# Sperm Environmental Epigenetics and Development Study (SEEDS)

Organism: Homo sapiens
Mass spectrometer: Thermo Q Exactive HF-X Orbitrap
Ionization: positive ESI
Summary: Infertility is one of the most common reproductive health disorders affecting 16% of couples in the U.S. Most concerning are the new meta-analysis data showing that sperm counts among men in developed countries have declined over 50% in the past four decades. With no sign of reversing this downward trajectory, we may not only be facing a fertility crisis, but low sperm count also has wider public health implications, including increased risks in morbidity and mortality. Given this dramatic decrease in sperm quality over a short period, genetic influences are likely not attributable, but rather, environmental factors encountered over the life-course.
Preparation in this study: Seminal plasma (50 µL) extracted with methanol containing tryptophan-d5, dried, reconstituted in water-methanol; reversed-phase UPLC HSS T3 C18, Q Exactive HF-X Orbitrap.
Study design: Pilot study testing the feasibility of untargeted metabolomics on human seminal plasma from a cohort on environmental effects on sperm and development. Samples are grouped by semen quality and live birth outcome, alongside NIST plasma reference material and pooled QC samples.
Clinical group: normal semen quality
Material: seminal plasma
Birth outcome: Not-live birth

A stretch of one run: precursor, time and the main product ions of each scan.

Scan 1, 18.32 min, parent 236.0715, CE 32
mz = { 107.962, 174.006, 176.023, 125.972, 108.959, 127.968, 207.969, 175.997, 83.930, 189.958, 130.944, 105.034, 51.940, 106.964, 101.941, 221.956, 106.944, 80.949 };
i = { 1000, 699, 417, 363, 302, 213, 198, 189, 187, 174, 172, 158, 153, 134, 134, 124, 119, 108 };

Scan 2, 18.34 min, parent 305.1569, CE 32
mz = { 305.158, 220.884, 218.868, 202.873, 219.875, 201.866, 290.962, 67.935, 203.880, 234.900, 242.905, 51.940, 216.890, 221.885, 230.866, 217.858, 84.938, 232.884 };
i = { 1000, 633, 497, 452, 186, 183, 177, 158, 121, 108, 94, 93, 74, 63, 53, 47, 47, 38 };

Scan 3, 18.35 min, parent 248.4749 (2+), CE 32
mz = { 227.452, 188.022, 159.065, 236.458, 220.445, 234.029, 146.975, 227.952, 147.991, 229.450, 189.007, 289.918, 186.007, 233.153, 99.044, 220.945, 216.020, 96.938 };
i = { 1000, 607, 591, 432, 403, 387, 312, 272, 252, 229, 228, 223, 220, 209, 207, 184, 174, 170 };

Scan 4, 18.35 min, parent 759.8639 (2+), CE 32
mz = { 184.074, 598.892, 185.077, 439.918, 599.890, 757.866, 125.000, 596.898 };
i = { 1000, 170, 126, 66, 54, 52, 47, 44 };

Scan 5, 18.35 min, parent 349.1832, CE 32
mz = { 349.183, 272.982, 320.961, 302.946, 200.877, 218.890, 216.873, 139.015, 268.991, 338.962, 199.871, 64.977, 217.880, 228.872, 82.943, 106.103, 216.781, 53.053 };
i = { 1000, 79, 79, 62, 61, 44, 38, 20, 16, 11, 10, 10, 9, 9, 8, 8, 8, 7 };

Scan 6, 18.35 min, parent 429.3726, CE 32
mz = { 165.091, 163.113, 191.107, 177.092, 205.123, 71.086, 149.097, 219.137, 57.070, 359.031, 81.070, 201.129, 175.113, 189.123, 85.101, 95.086 };
i = { 1000, 221, 148, 144, 138, 102, 93, 80, 55, 54, 54, 52, 47, 43, 42, 41 };

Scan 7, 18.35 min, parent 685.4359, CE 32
mz = { 685.434, 184.073, 302.790, 79.883 };
i = { 1000, 25, 14, 13 };

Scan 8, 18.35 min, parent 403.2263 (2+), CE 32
mz = { 229.940, 266.282, 283.265, 93.070, 79.054, 216.953, 307.986, 228.939, 360.902, 254.967, 284.266, 91.055, 67.054, 124.015, 364.258, 81.069, 218.868, 306.986 };
i = { 1000, 917, 751, 747, 729, 676, 654, 617, 600, 592, 589, 586, 569, 545, 536, 535, 532, 510 };

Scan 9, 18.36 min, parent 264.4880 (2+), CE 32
mz = { 227.451, 234.459, 236.457, 227.952, 220.444, 146.974, 243.464, 236.958, 289.920, 234.960, 229.450, 96.938, 218.446, 128.965, 220.945, 209.879, 74.938, 243.966 };
i = { 1000, 495, 482, 382, 213, 193, 165, 154, 148, 124, 111, 91, 77, 71, 70, 67, 66, 61 };

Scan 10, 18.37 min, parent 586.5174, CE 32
mz = { 586.518, 302.771, 126.054, 373.192, 536.615 };
i = { 1000, 7, 6, 5, 5 };

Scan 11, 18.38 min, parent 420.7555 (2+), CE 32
mz = { 478.330, 86.096, 184.073, 364.182, 163.015, 125.001, 362.187, 479.333, 419.252, 189.006, 361.184, 528.348, 71.086, 149.060, 190.005, 214.038, 211.030, 80.947 };
i = { 1000, 522, 353, 214, 203, 182, 167, 161, 120, 116, 116, 109, 97, 95, 87, 71, 70, 60 };

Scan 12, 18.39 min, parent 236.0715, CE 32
mz = { 107.962, 174.006, 125.972, 176.023, 108.960, 207.968, 175.999, 83.930, 105.034, 127.968, 51.940, 106.965, 130.943, 208.049, 189.958, 119.951, 221.956, 121.978 };
i = { 1000, 658, 330, 330, 304, 198, 190, 177, 171, 163, 162, 149, 146, 145, 135, 124, 116, 110 };

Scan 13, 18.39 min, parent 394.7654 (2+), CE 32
mz = { 184.073, 385.759, 86.097, 385.262, 259.004, 293.154, 348.917, 386.260, 678.205, 366.939, 294.158, 401.775, 104.107, 215.885, 394.762, 218.871, 79.054, 406.366 };
i = { 1000, 303, 149, 148, 130, 93, 88, 77, 64, 62, 58, 57, 56, 50, 47, 46, 45, 45 };

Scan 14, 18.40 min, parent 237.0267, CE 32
mz = { 108.959, 223.064, 106.944, 71.049, 222.954, 191.019, 207.067, 150.991, 73.047, 122.975, 209.034, 94.943, 205.000, 126.968, 148.973, 161.010, 76.932, 120.958 };
i = { 1000, 673, 461, 219, 182, 166, 156, 133, 126, 125, 115, 114, 98, 97, 96, 96, 92, 92 };

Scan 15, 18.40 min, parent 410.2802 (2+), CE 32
mz = { 184.073, 385.761, 385.262, 384.757, 293.151, 394.765, 86.096, 294.158, 259.001, 401.770, 300.159, 279.134, 264.269, 125.000, 93.070, 57.070 };
i = { 1000, 461, 319, 221, 190, 130, 121, 117, 78, 66, 52, 50, 44, 43, 43, 40 };

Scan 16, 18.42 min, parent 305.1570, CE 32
mz = { 305.158, 220.884, 218.868, 202.873, 290.963, 219.875, 201.865, 67.935, 203.880, 234.900, 51.940, 242.905, 216.890, 221.886, 230.867, 84.938, 217.859, 102.948 };
i = { 1000, 627, 473, 401, 171, 169, 162, 144, 127, 106, 80, 74, 65, 61, 47, 47, 41, 40 };

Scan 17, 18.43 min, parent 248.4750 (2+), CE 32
mz = { 227.452, 236.457, 188.022, 159.066, 220.445, 146.975, 227.951, 189.007, 229.448, 147.991, 289.917, 186.006, 96.939, 99.044, 302.792, 234.028, 233.154, 163.039 };
i = { 1000, 509, 502, 486, 391, 377, 335, 291, 248, 245, 208, 195, 181, 181, 174, 173, 158, 141 };

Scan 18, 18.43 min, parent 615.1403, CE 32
mz = { 615.139, 73.047, 358.072, 286.999, 302.805, 345.421, 204.155, 234.901, 118.069 };
i = { 1000, 17, 14, 11, 10, 9, 8, 8, 7 };

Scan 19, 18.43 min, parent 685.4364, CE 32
mz = { 685.434, 184.075, 409.204, 280.739 };
i = { 1000, 27, 12, 11 };

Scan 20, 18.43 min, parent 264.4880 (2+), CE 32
mz = { 227.452, 236.457, 234.460, 227.952, 220.443, 146.974, 234.960, 243.464, 289.919, 229.450, 236.956, 96.938, 128.964, 74.938, 243.964, 218.448, 210.880, 220.943 };
i = { 1000, 412, 411, 304, 228, 185, 156, 156, 152, 135, 113, 113, 84, 72, 71, 69, 66, 60 };

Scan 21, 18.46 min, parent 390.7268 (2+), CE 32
mz = { 292.299, 149.023, 282.938, 376.924, 300.948, 496.159, 95.086, 293.303, 498.162, 359.166, 71.086, 67.054, 495.176, 81.070, 228.943, 144.996, 69.070, 360.171 };
i = { 1000, 946, 343, 311, 273, 250, 215, 213, 212, 198, 190, 175, 174, 165, 165, 164, 163, 153 };

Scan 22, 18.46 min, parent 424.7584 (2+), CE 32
mz = { 184.073, 464.350, 86.096, 125.001, 104.107, 71.086, 465.347, 365.191, 140.985, 85.101, 383.171, 384.167, 184.036, 386.165, 155.962 };
i = { 1000, 606, 325, 131, 113, 111, 111, 93, 83, 60, 56, 55, 51, 49, 47 };

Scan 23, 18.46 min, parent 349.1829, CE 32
mz = { 349.183, 320.964, 302.946, 200.880, 272.982, 218.890, 216.874, 139.015, 199.874, 250.965, 302.767 };
i = { 1000, 53, 51, 45, 44, 37, 35, 13, 13, 9, 9 };

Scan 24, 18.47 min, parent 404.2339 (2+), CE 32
mz = { 57.070, 95.086, 81.070, 124.017, 93.070, 198.944, 71.086, 254.972, 85.101, 386.166, 497.227, 91.054, 67.054, 216.954, 119.085, 79.054, 107.086, 423.192 };
i = { 1000, 847, 826, 756, 704, 690, 668, 626, 591, 577, 564, 543, 501, 484, 481, 456, 442, 437 };

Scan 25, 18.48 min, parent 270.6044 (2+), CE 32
mz = { 200.896, 214.914, 216.888, 218.889, 198.880, 199.889, 224.951, 201.894, 242.959, 217.893, 175.149, 110.957, 238.965, 228.936, 161.131, 182.887, 135.117, 223.952 };
i = { 1000, 840, 613, 592, 450, 446, 368, 361, 293, 275, 213, 212, 183, 181, 176, 153, 149, 135 };

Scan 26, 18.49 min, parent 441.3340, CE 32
mz = { 315.157, 171.005, 381.313, 90.976, 423.326, 80.947, 158.963 };
i = { 1000, 280, 179, 151, 145, 142, 121 };

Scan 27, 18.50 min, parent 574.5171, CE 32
mz = { 574.518, 95.086, 81.070, 67.055 };
i = { 1000, 9, 8, 5 };

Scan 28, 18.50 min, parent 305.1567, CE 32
mz = { 305.158, 220.884, 218.868, 202.873, 219.875, 290.963, 201.866, 67.935, 203.879, 234.899, 242.904, 51.940, 216.890, 221.885, 230.866, 84.938, 217.857, 102.948 };
i = { 1000, 690, 515, 453, 204, 200, 192, 161, 144, 110, 95, 85, 81, 74, 56, 48, 46, 39 };

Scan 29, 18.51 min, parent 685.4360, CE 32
mz = { 685.431, 184.074, 526.738 };
i = { 1000, 49, 12 };

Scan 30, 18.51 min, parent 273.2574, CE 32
mz = { 220.884, 218.868, 202.873, 219.875, 67.935, 201.865, 203.881, 51.940, 221.885, 234.900, 216.888, 84.938, 102.949, 217.857, 212.973, 232.886 };
i = { 1000, 628, 440, 348, 282, 277, 262, 218, 123, 111, 82, 79, 76, 70, 67, 44 };

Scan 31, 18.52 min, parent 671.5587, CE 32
mz = { 671.563, 303.229, 339.294, 369.353, 55.907 };
i = { 1000, 71, 15, 15, 12 };

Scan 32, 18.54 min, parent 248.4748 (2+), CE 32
mz = { 227.452, 159.066, 188.023, 236.457, 220.446, 146.974, 227.952, 289.919, 147.990, 233.153, 189.006, 234.029, 229.449, 96.937, 186.007, 99.044, 128.964, 193.995 };
i = { 1000, 518, 503, 452, 422, 349, 342, 260, 257, 250, 236, 231, 225, 205, 197, 180, 151, 150 };

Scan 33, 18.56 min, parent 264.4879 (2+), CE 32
mz = { 227.451, 236.457, 234.459, 227.952, 220.443, 146.975, 243.465, 236.956, 234.961, 289.917, 229.448, 96.938, 128.964, 210.880, 218.447, 74.938, 241.860, 243.965 };
i = { 1000, 443, 385, 299, 219, 176, 169, 144, 141, 135, 108, 92, 89, 74, 67, 64, 63, 57 };

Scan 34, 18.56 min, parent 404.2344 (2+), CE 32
mz = { 404.231, 109.101, 57.070, 218.540, 306.052, 90.070, 219.867, 97.101, 135.119, 155.963, 85.991 };
i = { 1000, 825, 565, 561, 548, 533, 508, 507, 485, 477, 454 };

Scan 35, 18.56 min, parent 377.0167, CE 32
mz = { 349.408, 340.403, 348.411, 296.952, 328.400, 358.416, 202.874, 278.943, 321.380, 346.920, 337.406, 316.958, 339.405, 90.976, 357.414, 218.868, 304.376, 331.176 };
i = { 1000, 428, 321, 282, 260, 252, 213, 202, 199, 192, 191, 177, 120, 116, 112, 108, 102, 101 };

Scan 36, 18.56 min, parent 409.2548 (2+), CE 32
mz = { 478.329, 340.181, 86.096, 184.074, 479.332, 163.015, 504.345, 125.000, 190.003, 419.256, 341.183, 338.173, 186.007, 189.006, 358.192, 155.961, 171.994, 174.990 };
i = { 1000, 565, 386, 236, 232, 158, 146, 126, 100, 96, 81, 72, 66, 62, 56, 52, 51, 49 };

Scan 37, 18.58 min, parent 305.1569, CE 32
mz = { 305.158, 220.884, 218.868, 202.873, 201.866, 219.875, 290.962, 67.935, 203.879, 234.900, 242.904, 51.940, 216.890, 221.884, 230.867, 84.937, 217.856, 232.883 };
i = { 1000, 757, 543, 508, 208, 198, 183, 172, 153, 113, 98, 93, 81, 67, 57, 54, 40, 39 };

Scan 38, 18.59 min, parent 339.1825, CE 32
mz = { 202.874, 310.931, 220.884, 322.952, 304.941, 218.868, 189.005, 185.012, 328.941, 174.990, 203.022, 170.996, 292.918, 199.028, 131.000, 203.878, 219.873, 216.893 };
i = { 1000, 902, 861, 839, 641, 557, 491, 383, 360, 326, 256, 247, 244, 232, 200, 188, 128, 120 };

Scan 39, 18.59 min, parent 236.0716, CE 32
mz = { 107.962, 174.006, 176.023, 125.972, 175.997, 207.967, 51.941, 108.960, 130.943, 83.930, 106.964, 189.958, 127.968, 221.955, 208.048, 105.034, 75.936, 106.944 };
i = { 1000, 915, 496, 398, 221, 201, 187, 187, 175, 167, 156, 153, 148, 137, 135, 132, 109, 105 };

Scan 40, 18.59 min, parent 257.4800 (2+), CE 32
mz = { 210.973, 180.961, 196.955, 202.884, 224.989, 194.978, 217.882, 125.027, 218.883, 227.453, 200.895, 199.879, 219.882, 203.884, 166.945, 243.000, 216.886, 140.068 };
i = { 1000, 824, 635, 478, 419, 417, 404, 348, 342, 338, 186, 169, 156, 154, 136, 128, 124, 117 };

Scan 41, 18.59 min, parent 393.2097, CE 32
mz = { 393.207, 349.408, 358.405, 266.983, 148.980 };
i = { 1000, 31, 16, 12, 11 };

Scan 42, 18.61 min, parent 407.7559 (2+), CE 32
mz = { 478.330, 337.182, 86.096, 184.073, 355.193, 336.185, 335.168, 479.334, 163.016, 125.000, 398.767, 419.252, 504.344, 338.184, 354.195, 369.208, 323.245, 57.070 };
i = { 1000, 588, 344, 300, 270, 239, 230, 192, 129, 97, 97, 88, 86, 82, 72, 61, 54, 49 };

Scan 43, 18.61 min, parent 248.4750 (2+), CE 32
mz = { 227.452, 220.444, 188.022, 236.454, 159.066, 146.975, 227.952, 147.991, 189.008, 289.920, 96.938, 229.449, 236.956, 186.009, 234.030, 115.075, 233.157, 217.009 };
i = { 1000, 497, 470, 417, 410, 313, 293, 277, 228, 193, 181, 177, 173, 164, 164, 153, 128, 112 };

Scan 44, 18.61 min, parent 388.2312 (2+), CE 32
mz = { 216.954, 57.070, 271.983, 215.957, 95.086, 71.086, 272.980, 577.513, 81.070, 109.102, 340.179, 83.085, 214.940, 85.101, 511.209, 213.945, 388.235, 69.070 };
i = { 1000, 552, 498, 460, 422, 396, 358, 247, 234, 234, 228, 224, 198, 190, 188, 183, 164, 162 };

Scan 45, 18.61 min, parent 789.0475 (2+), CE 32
mz = { 504.345, 478.329, 184.073, 577.519, 505.347, 496.234, 163.016, 479.331, 603.534, 125.000, 1073.750, 522.247, 1072.742, 363.986, 578.516, 497.230, 445.274, 560.258 };
i = { 1000, 614, 315, 198, 195, 155, 131, 120, 107, 99, 94, 91, 82, 76, 72, 65, 61, 60 };

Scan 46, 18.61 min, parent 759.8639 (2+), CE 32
mz = { 184.073, 125.000 };
i = { 1000, 50 };

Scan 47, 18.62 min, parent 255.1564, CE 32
mz = { 87.081, 212.881, 76.933, 241.038, 216.891, 166.946, 230.892, 178.969, 196.957, 94.943, 98.985, 215.887, 209.015, 125.027, 226.902, 157.846, 213.010, 202.116 };
i = { 1000, 605, 444, 393, 248, 224, 223, 215, 214, 207, 200, 193, 186, 173, 151, 151, 150, 145 };

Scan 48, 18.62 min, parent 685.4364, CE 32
mz = { 685.433, 302.786, 184.073, 362.723, 324.706, 54.056 };
i = { 1000, 26, 26, 19, 16, 14 };

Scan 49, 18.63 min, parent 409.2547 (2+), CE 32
mz = { 478.330, 340.181, 86.097, 479.328, 163.016, 124.999, 190.003, 184.073, 504.341, 338.173, 341.188, 358.192, 419.256, 339.186, 186.010, 189.006, 171.995, 155.962 };
i = { 1000, 490, 360, 209, 126, 113, 110, 97, 86, 68, 65, 64, 63, 58, 53, 52, 51, 47 };

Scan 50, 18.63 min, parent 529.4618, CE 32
mz = { 235.169, 219.174, 529.466, 57.070, 487.453, 71.086, 149.060, 179.105, 233.191, 85.101, 161.095, 511.377, 107.049, 163.110, 217.158, 167.070, 259.172, 417.341 };
i = { 1000, 894, 706, 385, 354, 226, 168, 152, 131, 117, 109, 97, 94, 89, 88, 82, 70, 65 };

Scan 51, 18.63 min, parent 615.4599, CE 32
mz = { 615.458, 585.447, 529.388, 302.802, 473.320, 457.333, 569.449, 148.844, 550.716 };
i = { 1000, 258, 135, 78, 67, 59, 55, 38, 36 };

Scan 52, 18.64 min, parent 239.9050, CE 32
mz = { 90.977, 147.990, 211.987, 193.998, 175.985, 131.117, 89.059, 200.898, 105.034, 214.913, 145.968, 124.999, 199.890, 216.890, 226.002, 177.998, 166.002 };
i = { 1000, 964, 297, 293, 269, 246, 189, 141, 131, 116, 109, 105, 102, 92, 84, 84, 83 };

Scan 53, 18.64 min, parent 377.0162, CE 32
mz = { 349.408, 340.400, 296.950, 358.411, 348.409, 202.874, 278.941, 321.377, 316.959, 218.867, 337.413, 328.400, 312.374, 220.885, 346.917, 349.905, 339.408, 348.912 };
i = { 1000, 417, 350, 248, 238, 236, 213, 187, 152, 151, 151, 151, 150, 147, 134, 133, 127, 127 };

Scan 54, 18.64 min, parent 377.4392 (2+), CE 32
mz = { 349.409, 349.910, 340.402, 358.415, 296.952, 340.904, 356.419, 278.943, 328.398, 321.376, 328.903, 316.961, 356.918, 347.413, 337.409, 260.934, 348.911, 331.398 };
i = { 1000, 568, 314, 241, 231, 192, 183, 162, 159, 156, 153, 151, 130, 111, 110, 103, 103, 92 };

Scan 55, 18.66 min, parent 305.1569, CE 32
mz = { 305.158, 220.884, 218.868, 202.873, 219.875, 290.963, 201.865, 67.935, 203.880, 234.900, 51.940, 242.905, 216.890, 221.884, 84.938, 230.867, 232.884, 217.856 };
i = { 1000, 730, 556, 476, 216, 211, 188, 175, 144, 127, 99, 99, 75, 67, 59, 54, 47, 47 };

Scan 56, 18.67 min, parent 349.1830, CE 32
mz = { 349.183, 320.962, 200.879, 272.984, 218.889, 302.946, 216.874, 139.015, 80.948, 232.901, 201.885, 215.021, 82.944, 286.935, 145.860, 242.876, 97.027 };
i = { 1000, 81, 65, 65, 57, 55, 47, 21, 16, 13, 10, 9, 9, 9, 8, 8, 8 };

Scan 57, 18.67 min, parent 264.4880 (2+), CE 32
mz = { 227.452, 234.459, 236.457, 227.952, 220.444, 243.465, 146.974, 234.959, 289.917, 229.450, 236.956, 96.938, 220.946, 128.964, 209.879, 210.880, 74.938, 243.966 };
i = { 1000, 494, 483, 360, 284, 196, 196, 172, 141, 131, 125, 91, 88, 80, 76, 73, 71, 69 };

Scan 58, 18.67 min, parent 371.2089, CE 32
mz = { 322.952, 304.942, 202.874, 310.933, 220.884, 218.868, 311.296, 324.951, 292.921, 328.947, 340.963, 342.892, 335.393, 203.878, 336.969, 286.932, 312.299, 323.956 };
i = { 1000, 874, 765, 555, 455, 365, 222, 194, 192, 158, 133, 131, 124, 124, 118, 106, 103, 102 };

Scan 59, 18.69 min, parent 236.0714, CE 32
mz = { 107.961, 174.006, 176.023, 125.972, 175.998, 108.959, 51.940, 208.051, 106.964, 207.967, 221.956, 127.968, 130.944, 83.930, 193.999, 105.034, 189.959, 190.037 };
i = { 1000, 676, 378, 366, 230, 207, 201, 178, 164, 159, 156, 146, 144, 122, 121, 120, 115, 114 };

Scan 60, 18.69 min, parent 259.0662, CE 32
mz = { 215.040, 245.051, 185.029, 218.868, 219.875, 197.030, 167.019, 227.046, 201.866, 201.024, 67.935, 183.014, 220.882, 51.940, 203.881, 102.948 };
i = { 1000, 995, 290, 240, 195, 162, 104, 92, 81, 72, 67, 55, 55, 53, 43, 41 };

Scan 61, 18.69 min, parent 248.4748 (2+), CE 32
mz = { 227.452, 188.022, 236.456, 159.065, 220.444, 146.974, 234.030, 227.953, 289.918, 147.991, 189.008, 236.960, 99.044, 233.155, 96.938, 235.015, 234.459, 229.451 };
i = { 1000, 573, 462, 454, 419, 358, 300, 281, 269, 265, 241, 218, 193, 179, 166, 153, 150, 142 };

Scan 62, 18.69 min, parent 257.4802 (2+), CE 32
mz = { 210.972, 180.961, 196.956, 202.888, 218.882, 194.978, 217.883, 125.027, 224.987, 242.996, 219.878, 227.453, 80.947, 203.885, 197.959, 214.965, 166.946, 67.935 };
i = { 1000, 805, 729, 593, 452, 404, 399, 366, 341, 228, 207, 192, 186, 177, 152, 138, 134, 134 };

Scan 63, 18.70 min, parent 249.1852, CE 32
mz = { 249.186, 233.153, 227.950, 146.974, 189.007, 147.991, 96.938, 236.959, 220.944, 209.878, 203.026, 145.966, 152.988, 217.005, 235.016, 115.075, 161.095, 208.884 };
i = { 1000, 97, 52, 35, 32, 30, 28, 23, 18, 18, 17, 17, 15, 15, 15, 14, 13, 12 };

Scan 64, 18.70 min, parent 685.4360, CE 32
mz = { 685.434, 184.072, 503.865, 72.936, 96.886 };
i = { 1000, 29, 12, 12, 12 };

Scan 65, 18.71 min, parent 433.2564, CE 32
mz = { 433.258, 404.919, 184.074, 80.948, 158.966, 90.977, 310.928, 81.097, 423.147, 220.882, 114.879, 203.878, 419.002, 328.942, 143.832, 86.097, 134.858 };
i = { 1000, 45, 35, 31, 30, 26, 25, 24, 23, 22, 20, 20, 19, 18, 17, 17, 16 };

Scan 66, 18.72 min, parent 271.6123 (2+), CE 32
mz = { 218.889, 214.913, 200.893, 216.881, 110.957, 224.950, 201.891, 242.962, 228.939, 217.888, 198.882, 199.885, 202.893, 108.942, 229.941, 238.967, 302.781, 62.060 };
i = { 1000, 972, 831, 794, 791, 756, 495, 490, 473, 454, 453, 384, 373, 367, 335, 328, 204, 195 };

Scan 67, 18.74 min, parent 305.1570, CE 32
mz = { 305.158, 220.884, 218.868, 202.873, 290.963, 201.866, 219.875, 67.935, 203.880, 234.900, 242.905, 51.940, 216.890, 221.885, 230.866, 84.938, 217.857, 232.881 };
i = { 1000, 766, 552, 460, 200, 199, 185, 174, 158, 128, 102, 94, 73, 72, 60, 59, 44, 41 };

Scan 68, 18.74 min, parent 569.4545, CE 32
mz = { 569.458, 63.268, 244.145, 513.395, 142.351 };
i = { 1000, 35, 24, 14, 10 };

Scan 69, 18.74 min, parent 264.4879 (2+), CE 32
mz = { 227.451, 234.459, 236.457, 227.952, 220.444, 234.960, 146.974, 289.918, 243.465, 236.957, 96.938, 229.450, 220.946, 128.964, 218.445, 209.878, 57.935, 74.938 };
i = { 1000, 426, 379, 321, 227, 163, 159, 146, 137, 126, 106, 99, 76, 76, 68, 54, 50, 50 };

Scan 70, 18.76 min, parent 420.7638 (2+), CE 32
mz = { 504.344, 337.181, 86.096, 478.333, 149.062, 355.196, 336.182, 80.948, 363.202, 298.309, 184.074, 505.342, 163.015, 202.876, 149.024, 335.167, 125.000, 362.193 };
i = { 1000, 687, 548, 381, 350, 332, 303, 241, 232, 232, 224, 217, 213, 196, 190, 184, 183, 175 };

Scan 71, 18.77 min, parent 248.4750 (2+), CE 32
mz = { 227.452, 188.023, 159.066, 236.458, 227.952, 146.974, 220.444, 147.990, 234.027, 189.006, 289.917, 233.154, 99.044, 229.449, 236.958, 220.944, 234.460, 186.007 };
i = { 1000, 446, 442, 435, 378, 321, 320, 269, 258, 234, 218, 199, 191, 185, 174, 166, 146, 145 };

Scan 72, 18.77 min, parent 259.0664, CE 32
mz = { 245.051, 215.040, 185.030, 218.868, 219.875, 197.030, 167.019, 201.864, 227.046, 220.883, 201.025, 67.935, 231.038, 183.014 };
i = { 1000, 960, 300, 234, 176, 154, 95, 91, 75, 59, 56, 50, 49, 43 };

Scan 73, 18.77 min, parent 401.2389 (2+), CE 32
mz = { 216.955, 311.290, 260.111, 95.085, 603.537, 57.070, 312.298, 215.958, 214.939, 365.398, 71.086, 196.930, 476.175, 81.070, 537.227, 80.948, 191.924, 121.102 };
i = { 1000, 472, 443, 332, 258, 223, 218, 216, 211, 209, 207, 191, 170, 165, 158, 157, 156, 155 };

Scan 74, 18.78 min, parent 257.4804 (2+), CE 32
mz = { 210.973, 180.961, 196.956, 194.977, 202.885, 218.887, 224.987, 125.026, 217.881, 227.451, 80.948, 219.879, 87.080, 140.069, 216.878, 182.941, 203.880, 197.958 };
i = { 1000, 730, 636, 443, 420, 339, 300, 292, 250, 223, 162, 144, 135, 129, 128, 126, 125, 117 };
